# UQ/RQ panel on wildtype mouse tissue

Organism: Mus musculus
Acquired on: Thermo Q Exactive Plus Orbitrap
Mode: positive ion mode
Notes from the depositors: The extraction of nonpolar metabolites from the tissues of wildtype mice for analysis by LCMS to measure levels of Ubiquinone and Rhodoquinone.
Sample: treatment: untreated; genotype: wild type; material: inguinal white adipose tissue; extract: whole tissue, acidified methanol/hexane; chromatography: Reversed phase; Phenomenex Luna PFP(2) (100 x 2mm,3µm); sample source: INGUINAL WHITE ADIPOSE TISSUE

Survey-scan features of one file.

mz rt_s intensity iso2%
657.7 584 1.8e4 -
724.7 584 1.8e4 -
700.8 584 1.8e4 -
830.6 584 1.7e4 -
686.7 584 1.7e4 -
854.6 584 1.5e4 -
635.8 584 1.5e4 -
849.6 584 1.4e4 -
654.7 584 1.3e4 -
741.7 584 1.3e4 -
757.7 584 1.3e4 -
701.7 584 1.3e4 -
730.7 584 1.2e4 -
714.7 584 1.2e4 -
817.6 584 1.2e4 -
667.7 584 1.2e4 -
758.6 584 1.2e4 -
742.7 584 1.0e4 -
695.7 584 1.0e4 -
643.9 584 9.3e3 -
759.6 584 9.0e3 -
629.1 584 9.0e3 -
913.7 584 2.1e4 -
679.7 584 2.0e4 -
814.6 584 2.0e4 -
812.6 584 1.8e4 -
687.7 584 1.8e4 -
604.8 584 1.7e4 -
708.7 584 1.7e4 -
845.6 584 1.6e4 -
834.6 584 1.5e4 -
611.7 584 1.5e4 -
801.6 584 1.5e4 -
841.7 584 1.5e4 -
706.7 584 1.5e4 -
710.7 584 1.4e4 -
681.8 584 1.3e4 -
705.7 584 1.3e4 -
650.7 584 1.3e4 -
738.7 584 1.2e4 -
653.8 584 1.2e4 -
703.7 584 1.2e4 -
832.6 584 1.2e4 -
619.8 584 1.2e4 -
672.7 584 1.2e4 -
673.7 584 1.2e4 -
670.7 584 1.2e4 -
654.8 584 1.2e4 -
719.7 584 1.1e4 -
702.6 584 1.1e4 -
657.0 584 1.1e4 -
848.6 584 1.1e4 -
736.7 584 1.1e4 -
665.8 584 1.0e4 -
626.8 584 2.2e4 -
602.8 584 1.7e4 -
608.8 584 1.6e4 -
678.7 584 1.5e4 -
918.7 584 1.5e4 -
634.8 584 1.4e4 -
641.7 584 1.4e4 -
727.7 584 1.3e4 -
709.7 584 1.3e4 -
860.6 584 1.3e4 -
629.8 584 1.2e4 -
755.7 584 1.2e4 -
713.5 584 1.2e4 -
671.8 584 1.1e4 -
806.6 584 1.1e4 -
781.6 584 1.1e4 -
763.6 584 1.1e4 -
720.7 584 9.9e3 -
615.1 584 9.8e3 -
677.7 584 1.5e4 -
618.8 584 1.2e4 -
722.7 584 1.1e4 -
674.7 584 1.1e4 -
740.7 584 1.0e4 -
644.8 584 9.7e3 -
670.5 584 9.1e3 -
904.6 584 9.0e3 -
843.7 584 1.6e4 -
663.7 584 1.5e4 -
661.7 584 1.5e4 -
686.7 584 1.2e4 -
647.7 584 1.1e4 -
610.7 584 1.1e4 -
643.7 584 1.1e4 -
680.7 584 1.1e4 -
672.8 584 9.8e3 -
628.8 584 9.7e3 -
616.8 584 1.2e4 -
619.8 584 1.2e4 -
639.7 584 1.1e4 -
712.7 584 1.0e4 -
738.6 584 1.0e4 -
656.7 584 9.8e3 -
902.6 584 9.5e3 -
641.4 585 2.8e4 -
898.8 585 1.9e4 -
